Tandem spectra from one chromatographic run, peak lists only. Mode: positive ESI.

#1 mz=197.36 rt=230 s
53.99 / 8%
73.01 / 21%
91.04 / 13%
93.16 / 6%
107.19 / 8%
113.09 / 17%
114.08 / 35%
115.08 / 8%
116.08 / 19%
123.21 / 100%
132.11 / 11%
133.11 / 6%
133.23 / 16%
138.19 / 6%
151.27 / 8%
157.12 / 7%
173.55 / 7%
179.28 / 14%
179.33 / 77%
197.31 / 11%
197.32 / 17%
197.36 / 31%

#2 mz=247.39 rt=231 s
61.55 / 2%
68.27 / 2%
71.56 / 2%
75.98 / 2%
80.95 / 2%
83.01 / 2%
85.16 / 13%
85.23 / 2%
96.06 / 2%
107.19 / 3%
138.85 / 2%
145.21 / 2%
160.31 / 2%
163.24 / 63%
166.68 / 2%
170.49 / 2%
173.55 / 7%
196.64 / 2%
247.37 / 3%
247.39 / 100%
247.41 / 3%

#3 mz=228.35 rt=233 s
55.99 / 3%
74.10 / 5%
80.13 / 11%
81.15 / 3%
93.16 / 4%
95.18 / 18%
108.19 / 4%
112.15 / 3%
115.09 / 4%
119.09 / 3%
120.09 / 5%
122.22 / 100%
123.20 / 4%
150.24 / 11%
154.24 / 5%
164.13 / 3%
168.27 / 4%
182.13 / 6%
182.30 / 59%
196.29 / 3%
228.35 / 47%
228.46 / 6%

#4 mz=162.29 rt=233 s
50.00 / 3%
50.54 / 3%
65.77 / 3%
85.04 / 6%
127.75 / 3%
133.22 / 22%
138.42 / 3%
140.19 / 3%
146.85 / 4%
162.22 / 3%
162.25 / 14%
162.29 / 100%

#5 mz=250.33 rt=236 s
58.07 / 3%
59.11 / 6%
93.16 / 4%
101.89 / 3%
107.16 / 3%
107.44 / 3%
116.84 / 3%
126.14 / 6%
148.97 / 3%
157.61 / 3%
160.69 / 3%
173.54 / 8%
188.10 / 12%
191.25 / 3%
193.20 / 3%
193.28 / 10%
195.28 / 100%
197.69 / 3%
206.32 / 4%

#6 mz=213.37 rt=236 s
85.04 / 4%
90.99 / 2%
98.19 / 2%
99.14 / 11%
107.19 / 2%
115.24 / 100%
132.06 / 3%
132.10 / 5%
150.09 / 10%
150.13 / 3%
173.13 / 2%
173.15 / 3%
173.17 / 6%
173.54 / 25%
213.37 / 90%

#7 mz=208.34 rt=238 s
57.02 / 3%
85.04 / 100%
93.15 / 10%
94.16 / 11%
103.07 / 20%
106.17 / 8%
120.20 / 5%
121.10 / 12%
121.21 / 6%
126.11 / 15%
144.14 / 18%
149.21 / 4%
158.15 / 2%
162.17 / 5%
162.29 / 27%
172.28 / 4%
173.54 / 2%
173.55 / 2%
190.31 / 73%
208.22 / 3%
208.34 / 92%
208.38 / 3%

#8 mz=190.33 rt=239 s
65.10 / 5%
81.15 / 29%
95.18 / 21%
98.19 / 39%
102.16 / 8%
106.07 / 15%
112.22 / 7%
116.22 / 28%
121.15 / 13%
121.16 / 7%
123.20 / 11%
126.25 / 6%
131.10 / 9%
140.25 / 7%
149.12 / 24%
149.17 / 100%
155.26 / 9%
167.15 / 11%
172.30 / 30%
190.27 / 6%
190.31 / 13%
190.33 / 18%

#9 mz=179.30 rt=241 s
55.99 / 24%
59.11 / 100%
69.01 / 3%
69.03 / 3%
71.01 / 2%
91.14 / 3%
103.18 / 47%
107.19 / 5%
115.09 / 43%
118.30 / 3%
133.20 / 5%
133.23 / 4%
138.12 / 10%
138.19 / 4%
161.22 / 4%
173.54 / 5%
173.55 / 6%
179.24 / 4%
179.26 / 3%
179.28 / 7%
179.30 / 6%
179.30 / 8%

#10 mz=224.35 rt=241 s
57.00 / 6%
58.12 / 14%
60.14 / 8%
73.01 / 11%
79.13 / 14%
91.04 / 5%
91.14 / 9%
93.16 / 57%
95.14 / 6%
114.08 / 94%
119.17 / 5%
121.19 / 23%
132.11 / 50%
142.10 / 33%
155.14 / 8%
156.13 / 8%
160.13 / 55%
165.22 / 38%
178.13 / 4%
183.17 / 10%
201.17 / 6%
224.35 / 100%

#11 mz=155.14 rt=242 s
53.99 / 3%
55.11 / 12%
67.12 / 6%
69.14 / 5%
71.12 / 5%
73.01 / 88%
73.15 / 48%
83.17 / 5%
83.80 / 4%
91.04 / 67%
95.14 / 13%
95.18 / 9%
97.16 / 11%
99.14 / 8%
109.07 / 7%
109.21 / 5%
114.08 / 99%
114.20 / 21%
132.10 / 22%
155.22 / 5%
155.26 / 15%
155.31 / 100%

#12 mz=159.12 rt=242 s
50.30 / 5%
55.99 / 100%
57.29 / 5%
59.41 / 5%
65.41 / 7%
67.67 / 6%
69.33 / 6%
69.73 / 6%
73.01 / 31%
81.48 / 5%
85.88 / 5%
88.20 / 6%
90.72 / 6%
91.04 / 21%
102.26 / 6%
115.09 / 62%
116.79 / 6%
126.09 / 11%
136.08 / 9%
154.11 / 18%
159.25 / 10%

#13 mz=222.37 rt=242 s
58.12 / 15%
91.14 / 7%
112.08 / 13%
113.08 / 4%
118.16 / 3%
119.17 / 15%
135.18 / 8%
135.24 / 3%
140.10 / 5%
141.10 / 3%
150.20 / 3%
158.13 / 3%
163.20 / 9%
163.24 / 2%
173.54 / 3%
176.28 / 2%
178.30 / 9%
180.28 / 3%
181.30 / 5%
204.34 / 3%
222.33 / 34%
222.37 / 100%

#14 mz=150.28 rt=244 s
91.14 / 100%
119.20 / 22%
150.28 / 13%

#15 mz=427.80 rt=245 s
71.16 / 25%
83.13 / 4%
84.92 / 4%
85.19 / 36%
88.97 / 4%
91.14 / 12%
99.22 / 5%
101.16 / 27%
111.15 / 30%
119.20 / 23%
129.18 / 52%
147.21 / 28%
149.86 / 4%
150.28 / 100%
173.31 / 4%
173.54 / 13%
241.03 / 4%
269.48 / 21%
279.37 / 37%
287.51 / 5%
332.16 / 4%
415.97 / 4%

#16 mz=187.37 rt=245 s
71.16 / 11%
72.15 / 3%
81.15 / 2%
88.11 / 5%
99.18 / 9%
110.21 / 4%
119.09 / 2%
156.29 / 100%
170.32 / 8%
173.54 / 7%
187.33 / 8%
187.37 / 14%

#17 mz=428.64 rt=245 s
82.84 / 3%
85.19 / 3%
89.67 / 4%
91.14 / 16%
97.36 / 4%
101.22 / 4%
111.15 / 4%
116.67 / 4%
119.20 / 15%
129.18 / 6%
147.21 / 6%
150.28 / 100%
151.28 / 7%
173.53 / 4%
173.54 / 17%
279.37 / 37%
359.37 / 4%
398.39 / 4%

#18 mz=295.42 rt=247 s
84.13 / 23%
103.16 / 2%
120.20 / 100%
121.20 / 3%
130.18 / 8%
131.18 / 6%
149.21 / 3%
166.25 / 65%
186.28 / 10%
232.33 / 10%
278.38 / 8%
295.42 / 10%

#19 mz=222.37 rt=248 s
58.12 / 14%
59.13 / 3%
91.14 / 9%
112.08 / 12%
113.08 / 3%
118.16 / 2%
119.17 / 14%
135.18 / 8%
140.10 / 5%
141.10 / 2%
149.27 / 5%
158.13 / 2%
159.13 / 2%
163.20 / 7%
164.27 / 4%
176.32 / 2%
178.30 / 11%
179.27 / 2%
181.30 / 3%
204.34 / 4%
222.33 / 31%
222.37 / 100%

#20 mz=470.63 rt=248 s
85.03 / 4%
94.29 / 5%
97.20 / 5%
106.08 / 4%
107.19 / 9%
125.22 / 7%
135.21 / 7%
146.85 / 7%
150.28 / 5%
152.26 / 8%
170.29 / 100%
171.29 / 8%
173.53 / 7%
173.55 / 13%
188.31 / 12%
189.30 / 7%
227.35 / 6%
244.40 / 17%
319.20 / 6%
470.64 / 30%

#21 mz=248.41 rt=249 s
85.04 / 7%
90.00 / 5%
93.91 / 4%
110.17 / 15%
113.05 / 4%
136.21 / 9%
146.24 / 14%
161.24 / 14%
165.88 / 5%
172.28 / 14%
173.55 / 14%
174.26 / 100%
186.31 / 6%
190.31 / 10%
192.29 / 9%
197.32 / 6%
212.35 / 26%
230.38 / 93%
231.34 / 5%
248.37 / 17%
248.41 / 88%

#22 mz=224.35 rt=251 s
57.00 / 5%
58.12 / 13%
60.14 / 8%
73.01 / 7%
79.13 / 17%
91.04 / 5%
91.14 / 10%
93.16 / 57%
95.14 / 6%
114.08 / 86%
119.17 / 5%
121.18 / 21%
132.11 / 47%
142.10 / 29%
155.14 / 7%
156.13 / 9%
160.13 / 49%
165.22 / 35%
178.13 / 4%
183.17 / 8%
201.17 / 5%
224.35 / 100%

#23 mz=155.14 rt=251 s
55.11 / 7%
67.12 / 6%
71.12 / 9%
73.01 / 75%
73.15 / 51%
74.35 / 4%
75.31 / 5%
79.13 / 6%
83.17 / 5%
91.04 / 68%
95.14 / 7%
97.16 / 4%
99.14 / 9%
109.07 / 9%
114.08 / 80%
114.20 / 38%
132.11 / 19%
145.74 / 4%
148.50 / 4%
155.26 / 11%
155.31 / 100%

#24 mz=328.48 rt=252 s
60.37 / 4%
73.44 / 3%
74.51 / 3%
99.08 / 32%
127.16 / 4%
141.21 / 3%
146.84 / 3%
173.54 / 20%
175.17 / 5%
225.33 / 18%
227.12 / 6%
255.14 / 7%
257.44 / 7%
268.40 / 5%
283.16 / 8%
284.46 / 21%
286.43 / 9%
301.56 / 3%
328.41 / 6%
328.46 / 6%
328.48 / 100%
328.58 / 32%

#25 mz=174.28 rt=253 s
55.07 / 12%
55.11 / 41%
57.04 / 3%
69.14 / 40%
83.17 / 76%
86.18 / 19%
93.16 / 19%
95.18 / 10%
100.17 / 58%
108.93 / 3%
110.21 / 15%
111.19 / 72%
125.04 / 3%
127.15 / 3%
128.23 / 50%
138.23 / 22%
139.21 / 77%
141.89 / 3%
156.26 / 100%
157.24 / 11%
174.29 / 39%
174.30 / 12%

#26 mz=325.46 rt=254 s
84.13 / 24%
93.13 / 4%
119.17 / 12%
130.18 / 10%
136.21 / 84%
137.20 / 42%
147.19 / 12%
173.54 / 7%
179.25 / 88%
180.25 / 4%
196.29 / 100%
197.30 / 4%
202.29 / 10%
262.37 / 4%
284.58 / 8%
308.42 / 10%
325.46 / 11%
325.61 / 3%

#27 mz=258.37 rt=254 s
65.72 / 2%
72.61 / 1%
72.90 / 2%
97.00 / 1%
109.21 / 2%
159.87 / 1%
168.50 / 1%
171.21 / 2%
173.54 / 6%
181.27 / 3%
189.95 / 1%
212.32 / 7%
212.39 / 2%
214.34 / 20%
223.41 / 2%
240.34 / 11%
243.97 / 1%
258.37 / 100%
258.39 / 2%
258.40 / 2%
258.43 / 2%
258.45 / 7%

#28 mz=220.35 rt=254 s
55.99 / 5%
97.06 / 3%
115.09 / 20%
129.08 / 3%
134.27 / 3%
138.12 / 11%
146.84 / 3%
146.85 / 4%
146.86 / 3%
155.51 / 3%
161.22 / 3%
162.25 / 3%
162.39 / 3%
173.54 / 5%
174.30 / 3%
192.33 / 4%
202.32 / 11%
206.25 / 3%
220.32 / 5%
220.35 / 100%
220.39 / 10%
220.42 / 10%

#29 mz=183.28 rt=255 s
57.00 / 3%
71.12 / 29%
73.01 / 3%
81.15 / 11%
93.16 / 12%
95.18 / 15%
97.16 / 23%
99.14 / 100%
114.08 / 17%
119.09 / 6%
119.20 / 8%
123.20 / 20%
125.18 / 27%
127.20 / 16%
132.10 / 11%
137.23 / 18%
141.23 / 10%
147.23 / 7%
155.26 / 19%
160.13 / 3%
165.25 / 26%
183.28 / 56%

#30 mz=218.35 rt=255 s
55.99 / 6%
71.12 / 5%
81.15 / 3%
95.18 / 7%
97.06 / 7%
97.16 / 3%
99.14 / 41%
115.09 / 29%
119.20 / 5%
123.20 / 7%
125.18 / 4%
127.20 / 7%
133.11 / 5%
137.23 / 8%
141.23 / 7%
155.26 / 16%
165.25 / 21%
177.15 / 52%
183.28 / 100%
195.18 / 4%
218.33 / 3%
218.37 / 5%

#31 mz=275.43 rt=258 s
69.14 / 5%
84.13 / 51%
86.18 / 100%
116.19 / 4%
132.23 / 62%
144.21 / 29%
170.29 / 4%
198.31 / 9%
212.34 / 7%
258.39 / 14%
275.43 / 21%

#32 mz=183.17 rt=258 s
57.00 / 3%
69.10 / 3%
71.12 / 31%
81.15 / 11%
93.16 / 11%
95.18 / 16%
97.16 / 26%
99.14 / 100%
114.08 / 21%
119.09 / 5%
119.20 / 6%
123.20 / 22%
125.18 / 30%
127.20 / 17%
132.11 / 3%
137.23 / 18%
141.23 / 10%
142.10 / 4%
147.23 / 6%
155.26 / 21%
165.25 / 25%
183.28 / 56%

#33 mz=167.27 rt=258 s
57.09 / 5%
79.13 / 5%
81.15 / 5%
85.04 / 12%
85.15 / 100%
91.14 / 3%
103.07 / 5%
105.17 / 4%
107.19 / 10%
109.17 / 3%
121.22 / 3%
123.20 / 2%
125.22 / 41%
131.22 / 4%
149.24 / 11%
167.27 / 18%
167.28 / 4%
167.32 / 4%

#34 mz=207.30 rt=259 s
55.11 / 13%
57.13 / 15%
66.86 / 6%
69.39 / 5%
82.74 / 6%
85.04 / 68%
89.15 / 33%
97.19 / 6%
103.07 / 14%
115.14 / 6%
126.11 / 8%
144.14 / 11%
144.24 / 6%
147.26 / 8%
151.21 / 10%
159.78 / 6%
173.54 / 19%
180.24 / 7%
207.30 / 100%
207.34 / 11%
207.35 / 78%

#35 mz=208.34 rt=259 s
57.02 / 1%
85.04 / 20%
94.16 / 2%
103.07 / 4%
121.10 / 2%
126.11 / 2%
144.14 / 4%
151.21 / 14%
162.17 / 1%
208.34 / 100%

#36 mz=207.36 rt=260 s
55.11 / 6%
57.13 / 10%
85.04 / 100%
89.15 / 21%
103.07 / 21%
120.20 / 4%
121.10 / 9%
126.11 / 13%
132.94 / 3%
133.22 / 4%
144.14 / 24%
151.21 / 8%
161.26 / 4%
162.22 / 5%
173.54 / 6%
173.55 / 4%
180.24 / 7%
207.28 / 6%
207.30 / 30%
207.34 / 4%
207.35 / 26%
207.36 / 6%

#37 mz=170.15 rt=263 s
55.11 / 5%
55.99 / 37%
70.13 / 6%
70.51 / 4%
88.17 / 3%
91.14 / 3%
92.14 / 3%
97.06 / 6%
106.06 / 4%
112.19 / 5%
115.09 / 100%
129.08 / 34%
138.12 / 19%
147.11 / 24%
147.13 / 11%
158.00 / 3%
170.23 / 5%
170.25 / 6%
170.26 / 12%
170.29 / 7%
170.32 / 4%
170.33 / 18%

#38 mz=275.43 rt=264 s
72.15 / 100%
84.13 / 42%
86.18 / 2%
116.19 / 4%
132.23 / 85%
144.21 / 16%
170.29 / 6%
198.31 / 19%
212.15 / 2%
258.39 / 16%
275.43 / 15%

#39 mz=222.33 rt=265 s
58.12 / 33%
59.13 / 4%
87.13 / 7%
91.14 / 19%
112.08 / 19%
113.08 / 5%
118.16 / 6%
119.17 / 28%
135.18 / 20%
136.25 / 10%
140.10 / 12%
141.10 / 4%
163.20 / 13%
163.24 / 4%
165.24 / 7%
173.54 / 8%
178.30 / 20%
181.30 / 6%
204.30 / 4%
204.34 / 4%
222.33 / 57%
222.37 / 100%

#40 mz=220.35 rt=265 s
55.99 / 6%
59.92 / 2%
60.87 / 2%
62.16 / 2%
63.96 / 2%
76.62 / 2%
78.72 / 2%
91.85 / 2%
92.28 / 2%
115.09 / 18%
130.32 / 2%
133.08 / 2%
138.12 / 10%
161.22 / 2%
173.54 / 3%
176.25 / 3%
184.29 / 3%
202.32 / 3%
220.31 / 3%
220.35 / 100%
220.39 / 10%
220.42 / 6%

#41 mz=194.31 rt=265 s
58.12 / 15%
71.01 / 4%
71.03 / 5%
89.04 / 4%
107.16 / 11%
110.07 / 4%
112.08 / 22%
112.10 / 10%
130.11 / 3%
130.15 / 4%
135.18 / 82%
148.22 / 4%
149.21 / 10%
152.65 / 3%
161.21 / 4%
173.54 / 8%
176.25 / 30%
176.32 / 23%
194.24 / 4%
194.27 / 7%
194.31 / 100%
194.35 / 23%

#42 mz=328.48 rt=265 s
82.12 / 1%
99.08 / 1%
165.23 / 3%
183.26 / 2%
191.28 / 1%
193.26 / 5%
209.27 / 1%
211.28 / 10%
219.30 / 1%
229.31 / 1%
237.33 / 1%
268.40 / 5%
286.43 / 1%
328.41 / 1%
328.48 / 100%

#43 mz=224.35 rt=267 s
58.12 / 11%
60.14 / 6%
73.01 / 8%
79.13 / 14%
91.04 / 4%
91.14 / 9%
93.16 / 48%
95.14 / 4%
114.08 / 64%
119.17 / 4%
121.18 / 21%
132.11 / 35%
142.10 / 22%
155.14 / 7%
156.13 / 6%
160.13 / 36%
165.22 / 33%
178.30 / 7%
183.17 / 6%
201.17 / 4%
206.32 / 21%
224.35 / 100%

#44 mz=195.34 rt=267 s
69.11 / 18%
69.14 / 5%
71.12 / 4%
72.01 / 4%
73.01 / 28%
89.15 / 32%
91.04 / 19%
95.18 / 3%
109.21 / 15%
110.07 / 10%
113.08 / 7%
114.08 / 84%
132.11 / 17%
133.22 / 8%
136.18 / 5%
138.20 / 38%
173.54 / 8%
177.31 / 9%
195.28 / 60%
195.31 / 4%
195.31 / 19%
195.34 / 100%

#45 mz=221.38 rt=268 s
58.12 / 5%
84.16 / 4%
91.14 / 3%
96.18 / 4%
112.08 / 9%
112.22 / 4%
119.17 / 6%
120.20 / 5%
122.18 / 3%
122.22 / 3%
130.11 / 5%
135.18 / 4%
140.10 / 3%
150.24 / 19%
158.13 / 8%
163.20 / 3%
173.54 / 4%
178.30 / 5%
204.34 / 4%
221.35 / 6%
221.36 / 9%
221.38 / 100%

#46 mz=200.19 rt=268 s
55.99 / 56%
73.01 / 11%
74.02 / 3%
90.03 / 3%
91.04 / 11%
97.06 / 30%
108.06 / 10%
114.08 / 3%
115.09 / 100%
118.05 / 2%
118.08 / 4%
126.09 / 4%
129.08 / 8%
136.08 / 40%
138.12 / 5%
142.18 / 7%
154.11 / 10%
159.12 / 35%
173.54 / 3%
177.15 / 3%
200.28 / 3%
200.31 / 2%

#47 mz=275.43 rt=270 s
56.11 / 2%
72.15 / 5%
84.13 / 63%
86.15 / 2%
86.18 / 100%
116.19 / 6%
132.23 / 79%
144.21 / 33%
156.22 / 3%
183.28 / 3%
198.31 / 11%
212.34 / 9%
257.40 / 3%
258.39 / 20%
275.43 / 25%

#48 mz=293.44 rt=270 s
173.54 / 2%
216.34 / 4%
229.36 / 11%
247.39 / 4%
275.41 / 100%
276.42 / 4%
293.44 / 42%

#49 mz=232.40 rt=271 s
108.07 / 14%
134.23 / 15%
135.23 / 13%
136.24 / 4%
149.26 / 6%
152.10 / 13%
158.25 / 7%
159.26 / 27%
172.25 / 10%
172.28 / 13%
173.29 / 64%
173.54 / 9%
180.19 / 3%
185.30 / 7%
186.31 / 6%
187.32 / 73%
200.34 / 10%
215.29 / 70%
215.38 / 100%

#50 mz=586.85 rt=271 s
84.95 / 3%
88.41 / 3%
88.96 / 3%
93.76 / 3%
121.36 / 3%
152.26 / 4%
170.29 / 55%
171.29 / 8%
173.54 / 13%
189.30 / 6%
225.62 / 4%
244.40 / 100%
245.40 / 14%
262.42 / 16%
263.43 / 4%
376.43 / 3%
424.64 / 5%
489.06 / 4%
538.90 / 4%

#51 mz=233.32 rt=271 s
103.91 / 1%
108.07 / 2%
128.09 / 1%
134.23 / 4%
135.23 / 6%
139.91 / 1%
152.10 / 2%
158.25 / 3%
159.26 / 9%
172.25 / 2%
172.28 / 5%
173.29 / 24%
186.31 / 5%
187.32 / 29%
199.33 / 2%
200.34 / 3%
208.20 / 1%
215.29 / 22%
215.38 / 39%
233.32 / 20%
233.36 / 5%
233.40 / 100%

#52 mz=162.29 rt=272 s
51.13 / 6%
57.13 / 10%
69.25 / 6%
74.73 / 6%
79.13 / 8%
91.09 / 6%
95.14 / 11%
100.00 / 5%
105.14 / 73%
121.22 / 9%
131.20 / 14%
131.31 / 5%
146.24 / 100%
158.21 / 6%

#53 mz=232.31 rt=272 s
106.07 / 2%
120.20 / 1%
134.23 / 10%
135.24 / 2%
148.26 / 3%
150.10 / 1%
158.25 / 12%
159.26 / 2%
171.27 / 1%
172.28 / 27%
176.28 / 2%
184.29 / 1%
186.31 / 30%
198.32 / 2%
199.33 / 3%
214.37 / 37%
232.36 / 1%
232.40 / 100%

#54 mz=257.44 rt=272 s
95.18 / 4%
99.19 / 30%
173.54 / 1%
211.39 / 18%
257.41 / 1%
257.44 / 100%

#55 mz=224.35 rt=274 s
57.00 / 6%
58.12 / 11%
60.14 / 9%
73.01 / 10%
79.13 / 16%
91.14 / 10%
93.16 / 56%
95.14 / 5%
114.08 / 80%
119.17 / 5%
121.18 / 23%
132.11 / 36%
142.10 / 25%
155.14 / 10%
156.13 / 6%
160.13 / 39%
165.22 / 33%
178.30 / 4%
183.17 / 8%
206.32 / 8%
224.35 / 100%
224.39 / 6%

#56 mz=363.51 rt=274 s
149.17 / 2%
173.54 / 8%
175.26 / 5%
229.32 / 5%
233.31 / 4%
235.34 / 7%
251.30 / 2%
251.34 / 2%
257.35 / 5%
258.35 / 3%
271.38 / 4%
281.37 / 3%
303.43 / 31%
304.44 / 6%
331.46 / 100%
332.46 / 15%
363.52 / 42%
363.55 / 6%

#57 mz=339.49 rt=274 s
84.13 / 31%
88.94 / 2%
96.95 / 3%
119.17 / 12%
136.21 / 83%
137.20 / 52%
138.20 / 4%
144.21 / 12%
147.19 / 13%
155.91 / 2%
173.55 / 7%
179.25 / 85%
180.25 / 8%
196.29 / 100%
197.30 / 7%
202.29 / 7%
262.37 / 4%
322.45 / 12%
339.49 / 17%
339.56 / 4%

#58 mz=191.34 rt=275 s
67.10 / 1%
91.92 / 1%
106.07 / 11%
121.20 / 2%
128.15 / 1%
149.26 / 10%
150.10 / 2%
150.18 / 2%
173.54 / 3%
177.24 / 2%
191.27 / 2%
191.34 / 100%

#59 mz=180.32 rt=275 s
57.00 / 2%
57.02 / 10%
114.08 / 7%
117.09 / 5%
120.20 / 10%
133.22 / 14%
152.26 / 3%
162.29 / 100%
173.54 / 3%
180.28 / 5%
180.32 / 15%

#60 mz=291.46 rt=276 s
75.01 / 3%
75.61 / 3%
93.86 / 3%
95.14 / 4%
105.14 / 8%
107.19 / 4%
129.23 / 16%
159.31 / 4%
163.24 / 48%
164.24 / 4%
165.16 / 3%
173.54 / 18%
204.28 / 8%
232.31 / 39%
250.33 / 19%
251.30 / 23%
251.34 / 5%
291.39 / 5%
291.42 / 5%
291.46 / 100%

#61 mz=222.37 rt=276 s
56.00 / 2%
58.12 / 11%
91.14 / 9%
107.16 / 2%
112.08 / 7%
113.08 / 2%
118.16 / 3%
119.17 / 11%
121.21 / 6%
135.18 / 8%
140.10 / 4%
141.10 / 3%
163.20 / 8%
165.24 / 2%
166.25 / 2%
173.54 / 3%
176.32 / 2%
178.30 / 10%
181.30 / 5%
222.33 / 28%
222.37 / 100%
222.40 / 2%

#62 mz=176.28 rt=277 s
62.04 / 1%
107.86 / 1%
132.21 / 1%
133.22 / 12%
135.18 / 1%
146.20 / 5%
147.25 / 2%
148.26 / 2%
161.21 / 1%
161.24 / 8%
173.54 / 2%
176.25 / 3%
176.28 / 100%
176.32 / 75%

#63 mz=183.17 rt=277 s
57.00 / 16%
71.12 / 11%
73.01 / 22%
81.15 / 10%
91.04 / 12%
95.18 / 11%
97.16 / 12%
99.14 / 44%
114.08 / 100%
119.09 / 43%
123.20 / 13%
125.18 / 15%
127.20 / 10%
132.11 / 55%
137.23 / 9%
142.10 / 11%
142.12 / 15%
155.14 / 13%
160.13 / 22%
165.25 / 14%
183.28 / 28%
183.33 / 36%

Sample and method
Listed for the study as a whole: Synechococcus, environmental samples
Mass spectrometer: Orbitrap ID-X
Study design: Interlaboratory comparison of LC-MS analysis of marine dissolved organic matter and algal extracts. Samples include algal extracts (A), a mixture (M), and dilutions/mixtures thereof, with blanks and QC mixes measured in triplicate in positive mode.
Material: algal extract
Method: Orbitrap ID-X, positive mode, MS2
Extract: PPL solid-phase extraction
Project: DOM Interlab-LCMS 2021 - lab13
